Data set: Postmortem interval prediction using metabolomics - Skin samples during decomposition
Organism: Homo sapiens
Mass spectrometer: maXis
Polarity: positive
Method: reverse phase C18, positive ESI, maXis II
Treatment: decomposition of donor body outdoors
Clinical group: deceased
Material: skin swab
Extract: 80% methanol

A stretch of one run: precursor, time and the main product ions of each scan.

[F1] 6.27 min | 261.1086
| m/z | rel. int. |
|---|---|
| 261.1086 | 100 |
| 245.2240 | 7 |
| 125.0831 | 3 |
| 197.0986 | 3 |
| 119.0868 | 3 |
| 127.0976 | 3 |
| 100.0360 | 2 |
| 151.1570 | 2 |
| 217.1877 | 2 |
| 135.1150 | 2 |
| 165.1693 | 2 |
| 141.1208 | 2 |
| 95.0897 | 2 |
| 161.1302 | 2 |
| 244.1375 | 2 |
| 201.1793 | 2 |
| 151.1332 | 2 |
| 247.2911 | 2 |
| 243.0996 | 2 |
| 215.0590 | 1 |

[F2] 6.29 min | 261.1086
| m/z | rel. int. |
|---|---|
| 261.1097 | 100 |
| 245.2233 | 8 |
| 163.1432 | 4 |
| 108.0850 | 4 |
| 237.0983 | 4 |
| 105.0659 | 4 |
| 189.1103 | 4 |
| 244.1464 | 4 |
| 135.1134 | 3 |
| 165.0915 | 3 |
| 119.0880 | 3 |
| 109.0950 | 3 |
| 133.0948 | 3 |
| 259.2087 | 3 |
| 149.1232 | 3 |
| 179.0967 | 3 |
| 107.0855 | 3 |
| 201.1873 | 3 |
| 187.1382 | 3 |
| 217.1962 | 2 |
| 175.1480 | 2 |
| 241.2101 | 2 |

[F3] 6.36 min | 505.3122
| m/z | rel. int. |
|---|---|
| 505.3114 | 100 |
| 211.0940 | 15 |
| 317.2074 | 9 |
| 503.2969 | 4 |
| 275.1247 | 2 |
| 318.2087 | 2 |
| 333.1998 | 2 |
| 212.0825 | 2 |
| 277.2023 | 2 |
| 279.2281 | 2 |
| 319.2112 | 2 |
| 503.3423 | 2 |
| 203.1036 | 1 |
| 163.1145 | 1 |
| 297.2290 | 1 |
| 503.2409 | 1 |
| 316.2163 | 1 |
| 210.1003 | 1 |
| 207.0993 | 1 |
| 195.1015 | 1 |
| 332.1886 | 1 |
| 247.1292 | 1 |

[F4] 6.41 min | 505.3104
| m/z | rel. int. |
|---|---|
| 505.3112 | 100 |
| 317.2075 | 11 |
| 211.0941 | 9 |
| 503.2736 | 4 |
| 503.3255 | 3 |
| 275.1253 | 3 |
| 212.0954 | 2 |
| 213.1523 | 2 |
| 277.2164 | 2 |
| 245.2363 | 2 |
| 189.1052 | 2 |
| 189.0883 | 2 |
| 318.2153 | 1 |
| 245.1620 | 1 |
| 279.2109 | 1 |
| 95.0818 | 1 |
| 333.2065 | 1 |
| 299.2005 | 1 |
| 319.1698 | 1 |
| 321.2650 | 1 |
| 207.0961 | 1 |
| 177.1247 | 1 |

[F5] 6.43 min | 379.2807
| m/z | rel. int. |
|---|---|
| 379.2805 | 100 |
| 377.2655 | 5 |
| 377.3016 | 5 |
| 377.2310 | 3 |
| 221.1904 | 2 |
| 257.1081 | 2 |
| 261.2266 | 2 |
| 307.1702 | 2 |
| 271.1786 | 1 |
| 363.3222 | 1 |
| 263.1720 | 1 |
| 337.0928 | 1 |
| 207.0664 | 1 |
| 244.2073 | 1 |
| 189.1167 | 1 |
| 313.2202 | 1 |
| 265.1086 | 1 |
| 360.2735 | 1 |
| 97.0693 | 1 |
| 165.1190 | 1 |
| 234.1879 | 1 |
| 263.0712 | 1 |

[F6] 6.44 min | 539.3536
| m/z | rel. int. |
|---|---|
| 227.1261 | 100 |
| 295.2249 | 84 |
| 277.2158 | 83 |
| 209.1175 | 77 |
| 352.2815 | 72 |
| 189.1084 | 46 |
| 163.1094 | 32 |
| 181.1168 | 31 |
| 539.3554 | 29 |
| 353.2857 | 28 |
| 278.2190 | 26 |
| 296.2311 | 24 |
| 229.1393 | 24 |
| 279.2280 | 24 |
| 293.2054 | 23 |
| 179.1417 | 22 |
| 173.0924 | 22 |
| 195.1376 | 20 |
| 259.2077 | 19 |
| 191.1024 | 18 |
| 228.1297 | 17 |
| 213.1428 | 16 |

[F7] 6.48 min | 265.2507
| m/z | rel. int. |
|---|---|
| 265.2494 | 100 |
| 247.2402 | 30 |
| 149.1308 | 5 |
| 95.0853 | 4 |
| 121.1016 | 4 |
| 109.1004 | 4 |
| 248.2382 | 4 |
| 123.1172 | 3 |
| 97.0999 | 3 |
| 165.1658 | 3 |
| 135.1181 | 3 |
| 191.1775 | 3 |
| 137.1314 | 2 |
| 93.0664 | 2 |
| 177.1644 | 2 |
| 163.1470 | 2 |
| 247.1808 | 2 |
| 111.1196 | 2 |
| 97.0644 | 2 |
| 151.1458 | 1 |
| 193.1861 | 1 |
| 153.1255 | 1 |

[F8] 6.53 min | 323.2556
| m/z | rel. int. |
|---|---|
| 323.2540 | 100 |
| 305.2427 | 67 |
| 223.1718 | 41 |
| 217.1453 | 36 |
| 223.1482 | 27 |
| 283.2610 | 18 |
| 99.0802 | 17 |
| 265.2516 | 14 |
| 205.1606 | 12 |
| 306.2328 | 10 |
| 277.2574 | 10 |
| 153.1262 | 9 |
| 165.1317 | 9 |
| 224.1714 | 8 |
| 293.2137 | 8 |
| 164.1160 | 8 |
| 218.1512 | 8 |
| 321.2351 | 7 |
| 121.1054 | 7 |
| 185.1265 | 7 |
| 247.2348 | 7 |
| 191.1122 | 6 |

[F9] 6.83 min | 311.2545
| m/z | rel. int. |
|---|---|
| 311.2542 | 100 |
| 293.2062 | 12 |
| 292.1966 | 7 |
| 159.0972 | 5 |
| 163.1069 | 5 |
| 309.2014 | 4 |
| 111.0800 | 4 |
| 195.1308 | 4 |
| 275.2264 | 4 |
| 199.1344 | 4 |
| 291.1944 | 3 |
| 95.0833 | 3 |
| 109.0981 | 3 |
| 207.2058 | 3 |
| 99.0848 | 3 |
| 135.1153 | 3 |
| 112.1204 | 3 |
| 109.0180 | 3 |
| 197.1466 | 3 |
| 294.2108 | 3 |
| 183.1373 | 3 |
| 151.1110 | 3 |

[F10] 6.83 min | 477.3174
| m/z | rel. int. |
|---|---|
| 477.3198 | 100 |
| 335.2141 | 79 |
| 247.1291 | 55 |
| 317.2100 | 17 |
| 167.0695 | 14 |
| 336.2197 | 11 |
| 417.2837 | 10 |
| 319.2153 | 7 |
| 123.0804 | 6 |
| 318.2093 | 6 |
| 221.1632 | 6 |
| 183.0994 | 5 |
| 336.1727 | 5 |
| 247.0776 | 4 |
| 199.1361 | 4 |
| 325.2067 | 4 |
| 195.1026 | 4 |
| 248.1349 | 4 |
| 97.0574 | 4 |
| 115.0648 | 3 |
| 109.0985 | 3 |
| 297.1321 | 3 |

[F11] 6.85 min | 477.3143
| m/z | rel. int. |
|---|---|
| 477.3189 | 100 |
| 335.2160 | 65 |
| 247.1274 | 47 |
| 317.2046 | 20 |
| 336.2177 | 16 |
| 183.0988 | 15 |
| 318.2159 | 7 |
| 417.2902 | 6 |
| 167.0670 | 5 |
| 248.1348 | 5 |
| 123.0737 | 4 |
| 475.3199 | 3 |
| 107.0819 | 3 |
| 391.2211 | 3 |
| 184.0984 | 3 |
| 207.0982 | 2 |
| 303.1963 | 2 |
| 318.1819 | 2 |
| 301.2164 | 2 |
| 461.3199 | 2 |
| 350.1968 | 2 |
| 305.1239 | 2 |

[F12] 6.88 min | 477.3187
| m/z | rel. int. |
|---|---|
| 477.3179 | 100 |
| 335.2167 | 59 |
| 247.1327 | 34 |
| 336.2230 | 24 |
| 317.2130 | 20 |
| 207.1013 | 14 |
| 475.2975 | 13 |
| 417.3007 | 12 |
| 173.1086 | 9 |
| 399.2911 | 8 |
| 475.3305 | 7 |
| 460.3418 | 6 |
| 275.1729 | 6 |
| 133.0814 | 6 |
| 318.2194 | 5 |
| 183.0927 | 5 |
| 181.1066 | 5 |
| 336.1738 | 5 |
| 461.3444 | 5 |
| 209.1596 | 5 |
| 218.9812 | 4 |
| 474.3444 | 4 |

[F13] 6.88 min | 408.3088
| m/z | rel. int. |
|---|---|
| 408.3092 | 100 |
| 310.2372 | 28 |
| 308.2161 | 13 |
| 292.2234 | 12 |
| 291.1967 | 7 |
| 238.2178 | 6 |
| 290.2090 | 5 |
| 138.1265 | 4 |
| 100.0965 | 4 |
| 100.1095 | 4 |
| 192.1252 | 4 |
| 406.2998 | 3 |
| 211.1366 | 3 |
| 389.2774 | 3 |
| 311.2322 | 3 |
| 303.2267 | 3 |
| 310.1663 | 3 |
| 311.1995 | 3 |
| 193.1069 | 2 |
| 275.2025 | 2 |
| 300.2045 | 2 |
| 373.2725 | 2 |

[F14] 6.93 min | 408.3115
| m/z | rel. int. |
|---|---|
| 373.2633 | 100 |
| 308.2242 | 100 |
| 406.2847 | 67 |
| 275.2018 | 56 |
| 177.1243 | 51 |
| 406.2473 | 51 |
| 291.1636 | 50 |
| 288.1898 | 47 |
| 392.2700 | 38 |
| 391.2913 | 34 |
| 392.3351 | 33 |
| 196.1120 | 33 |
| 244.1713 | 32 |
| 278.2015 | 32 |
| 176.1042 | 31 |
| 310.2408 | 31 |
| 96.0761 | 31 |
| 333.2780 | 30 |
| 91.0061 | 29 |
| 254.1738 | 29 |
| 307.2295 | 29 |
| 307.1328 | 28 |

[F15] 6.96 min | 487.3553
| m/z | rel. int. |
|---|---|
| 487.3563 | 100 |
| 211.0925 | 34 |
| 469.3326 | 11 |
| 212.0934 | 5 |
| 301.2118 | 4 |
| 471.2946 | 3 |
| 469.2697 | 3 |
| 485.3262 | 3 |
| 175.1125 | 3 |
| 84.0482 | 2 |
| 170.1137 | 2 |
| 293.2117 | 2 |
| 466.3457 | 2 |
| 485.2608 | 2 |
| 277.2121 | 2 |
| 133.0917 | 2 |
| 297.2401 | 2 |
| 193.1172 | 2 |
| 472.3369 | 2 |
| 189.1130 | 2 |
| 281.1953 | 2 |
| 195.0877 | 2 |

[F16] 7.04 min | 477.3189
| m/z | rel. int. |
|---|---|
| 477.3195 | 100 |
| 335.2178 | 88 |
| 247.1324 | 56 |
| 336.2188 | 28 |
| 183.0966 | 23 |
| 317.2115 | 19 |
| 417.3004 | 12 |
| 249.1478 | 9 |
| 475.3383 | 9 |
| 475.2742 | 8 |
| 317.1520 | 7 |
| 248.1038 | 7 |
| 275.2036 | 7 |
| 459.3137 | 7 |
| 289.2199 | 6 |
| 149.1369 | 6 |
| 199.1404 | 6 |
| 165.0881 | 5 |
| 325.2034 | 5 |
| 319.2232 | 5 |
| 177.1093 | 5 |
| 459.3692 | 5 |

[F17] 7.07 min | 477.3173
| m/z | rel. int. |
|---|---|
| 477.3183 | 100 |
| 335.2147 | 52 |
| 183.0996 | 36 |
| 247.1282 | 26 |
| 336.2241 | 19 |
| 249.1456 | 17 |
| 317.2064 | 12 |
| 475.3878 | 11 |
| 475.3499 | 10 |
| 417.2845 | 9 |
| 139.1141 | 9 |
| 277.2078 | 9 |
| 233.1432 | 8 |
| 335.1197 | 7 |
| 248.1378 | 7 |
| 278.2141 | 7 |
| 193.1001 | 7 |
| 193.1233 | 7 |
| 325.1926 | 7 |
| 252.1229 | 6 |
| 475.2730 | 6 |
| 189.1620 | 6 |

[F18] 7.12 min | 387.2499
| m/z | rel. int. |
|---|---|
| 387.2514 | 100 |
| 277.2195 | 26 |
| 213.1595 | 20 |
| 267.1973 | 20 |
| 333.2766 | 19 |
| 148.0580 | 16 |
| 207.1389 | 15 |
| 385.2748 | 15 |
| 351.2905 | 12 |
| 189.1173 | 10 |
| 155.1068 | 9 |
| 215.1322 | 9 |
| 173.1194 | 8 |
| 230.1810 | 8 |
| 180.1098 | 8 |
| 137.0890 | 8 |
| 195.0801 | 8 |
| 352.2839 | 8 |
| 269.2120 | 8 |
| 264.1765 | 7 |
| 245.1669 | 7 |
| 278.1929 | 7 |

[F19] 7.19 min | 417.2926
| m/z | rel. int. |
|---|---|
| 399.3192 | 100 |
| 205.1159 | 94 |
| 285.1367 | 77 |
| 198.1543 | 69 |
| 279.2332 | 69 |
| 130.0529 | 68 |
| 277.2104 | 68 |
| 399.2875 | 67 |
| 173.1084 | 64 |
| 355.2760 | 64 |
| 191.0902 | 63 |
| 167.0611 | 60 |
| 151.1544 | 58 |
| 163.0613 | 56 |
| 281.1913 | 55 |
| 135.1091 | 53 |
| 207.1356 | 53 |
| 133.1029 | 52 |
| 387.0005 | 52 |
| 151.1129 | 50 |
| 397.2512 | 49 |
| 268.1653 | 48 |

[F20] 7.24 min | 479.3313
| m/z | rel. int. |
|---|---|
| 207.0982 | 100 |
| 479.3280 | 51 |
| 477.3087 | 17 |
| 187.1263 | 15 |
| 277.2210 | 15 |
| 189.1178 | 14 |
| 319.2276 | 12 |
| 197.0740 | 11 |
| 201.1411 | 9 |
| 181.1170 | 9 |
| 433.3439 | 9 |
| 200.1630 | 9 |
| 110.0103 | 9 |
| 477.2313 | 9 |
| 348.2814 | 8 |
| 221.1526 | 8 |
| 167.0656 | 8 |
| 477.3982 | 8 |
| 165.1350 | 8 |
| 295.2230 | 8 |
| 335.2174 | 7 |
| 109.1044 | 7 |

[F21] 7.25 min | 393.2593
| m/z | rel. int. |
|---|---|
| 393.2582 | 100 |
| 391.2819 | 18 |
| 377.3104 | 4 |
| 391.2346 | 4 |
| 277.2039 | 3 |
| 278.1998 | 3 |
| 373.2848 | 3 |
| 249.2144 | 3 |
| 141.0775 | 3 |
| 215.0653 | 3 |
| 167.0284 | 3 |
| 279.2148 | 3 |
| 354.3083 | 3 |
| 376.3411 | 3 |
| 161.1456 | 2 |
| 193.1158 | 2 |
| 187.1351 | 2 |
| 307.1955 | 2 |
| 318.1694 | 2 |
| 341.2686 | 2 |
| 391.3295 | 2 |
| 135.1217 | 2 |

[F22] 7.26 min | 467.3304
| m/z | rel. int. |
|---|---|
| 277.2156 | 100 |
| 177.1305 | 99 |
| 295.2273 | 90 |
| 293.2072 | 59 |
| 298.2640 | 55 |
| 173.1223 | 52 |
| 279.2346 | 40 |
| 123.1189 | 34 |
| 95.0801 | 33 |
| 213.1161 | 32 |
| 213.1484 | 31 |
| 465.3391 | 31 |
| 195.1396 | 30 |
| 278.2317 | 30 |
| 178.1314 | 27 |
| 349.2318 | 27 |
| 154.1004 | 27 |
| 171.1043 | 24 |
| 209.1571 | 23 |
| 96.0064 | 21 |
| 158.1363 | 21 |
| 249.1733 | 20 |

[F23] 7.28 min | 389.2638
| m/z | rel. int. |
|---|---|
| 389.2666 | 100 |
| 387.2634 | 10 |
| 229.1391 | 6 |
| 249.1650 | 5 |
| 95.0841 | 4 |
| 113.0579 | 4 |
| 189.0902 | 4 |
| 241.2121 | 4 |
| 231.1738 | 4 |
| 161.1384 | 4 |
| 353.3083 | 4 |
| 243.1938 | 3 |
| 174.1095 | 3 |
| 177.1516 | 3 |
| 148.0527 | 3 |
| 349.2683 | 3 |
| 295.2328 | 3 |
| 369.2145 | 3 |
| 373.2204 | 3 |
| 246.1892 | 3 |
| 87.0439 | 3 |
| 125.0853 | 3 |

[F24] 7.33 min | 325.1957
| m/z | rel. int. |
|---|---|
| 325.1935 | 100 |
| 277.2130 | 12 |
| 278.2231 | 11 |
| 309.2641 | 8 |
| 279.2331 | 7 |
| 83.0868 | 6 |
| 95.0470 | 6 |
| 309.2024 | 6 |
| 136.1306 | 6 |
| 95.0860 | 6 |
| 155.1105 | 5 |
| 204.1806 | 5 |
| 170.1406 | 5 |
| 135.1173 | 5 |
| 241.2473 | 5 |
| 123.1050 | 5 |
| 137.0818 | 5 |
| 163.0994 | 5 |
| 162.1270 | 5 |
| 212.1564 | 5 |
| 171.1347 | 5 |
| 142.1741 | 5 |

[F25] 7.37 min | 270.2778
| m/z | rel. int. |
|---|---|
| 270.2769 | 100 |
| 251.1357 | 4 |
| 136.0826 | 4 |
| 175.0561 | 4 |
| 252.2686 | 4 |
| 223.1962 | 3 |
| 216.1867 | 3 |
| 268.2616 | 3 |
| 247.2094 | 2 |
| 251.2084 | 2 |
| 225.1658 | 2 |
| 209.1163 | 2 |
| 158.1552 | 1 |

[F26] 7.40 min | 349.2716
| m/z | rel. int. |
|---|---|
| 349.2693 | 100 |
| 293.2046 | 8 |
| 277.2070 | 8 |
| 259.1248 | 7 |
| 269.2026 | 7 |
| 270.2039 | 7 |
| 163.1086 | 7 |
| 189.1122 | 7 |
| 178.1231 | 6 |
| 331.2523 | 6 |
| 181.0819 | 6 |
| 200.1727 | 6 |
| 109.1014 | 6 |
| 292.2409 | 6 |
| 331.2235 | 5 |
| 248.0905 | 5 |
| 329.2728 | 5 |
| 171.1140 | 5 |
| 232.1456 | 5 |
| 245.1631 | 5 |
| 347.3517 | 5 |
| 306.1692 | 5 |

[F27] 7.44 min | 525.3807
| m/z | rel. int. |
|---|---|
| 243.1246 | 100 |
| 507.3647 | 72 |
| 229.1417 | 69 |
| 225.1048 | 63 |
| 295.2254 | 36 |
| 525.3744 | 33 |
| 121.0992 | 30 |
| 241.1859 | 30 |
| 227.1226 | 29 |
| 523.3379 | 28 |
| 508.3903 | 26 |
| 193.1236 | 26 |
| 207.1001 | 26 |
| 244.1330 | 25 |
| 523.3931 | 24 |
| 245.1464 | 23 |
| 293.1918 | 23 |
| 242.2163 | 22 |
| 523.2747 | 22 |
| 100.0729 | 21 |
| 177.1505 | 21 |
| 161.1025 | 20 |

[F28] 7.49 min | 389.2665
| m/z | rel. int. |
|---|---|
| 389.2624 | 100 |
| 387.2550 | 6 |
| 189.1525 | 6 |
| 194.1919 | 4 |
| 229.1461 | 4 |
| 153.1305 | 3 |
| 353.3060 | 3 |
| 371.2289 | 3 |
| 149.1098 | 3 |
| 308.2906 | 3 |
| 275.2137 | 3 |
| 171.1041 | 3 |
| 161.1270 | 3 |
| 113.0608 | 3 |
| 99.0785 | 3 |
| 102.0485 | 3 |
| 262.1725 | 3 |
| 235.1747 | 3 |
| 302.1872 | 3 |
| 348.2846 | 2 |
| 371.2715 | 2 |
| 149.0548 | 2 |

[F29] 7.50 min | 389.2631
| m/z | rel. int. |
|---|---|
| 389.2684 | 100 |
| 387.2422 | 14 |
| 387.2694 | 13 |
| 234.1489 | 10 |
| 99.0778 | 9 |
| 97.0565 | 8 |
| 306.2469 | 7 |
| 353.3087 | 7 |
| 296.2687 | 6 |
| 369.2683 | 6 |
| 149.0220 | 6 |
| 225.0403 | 6 |
| 347.2503 | 6 |
| 351.2179 | 5 |
| 261.2307 | 5 |
| 351.3315 | 5 |
| 387.3329 | 5 |
| 189.0998 | 4 |
| 323.9087 | 3 |

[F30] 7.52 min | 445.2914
| m/z | rel. int. |
|---|---|
| 301.2144 | 100 |
| 445.2940 | 23 |
| 302.2119 | 22 |
| 443.3372 | 5 |
| 443.3001 | 4 |
| 167.0665 | 4 |
| 303.2142 | 4 |
| 233.0784 | 4 |
| 301.1286 | 3 |
| 125.0959 | 2 |
| 315.0946 | 2 |
| 302.1604 | 2 |
| 167.0413 | 2 |
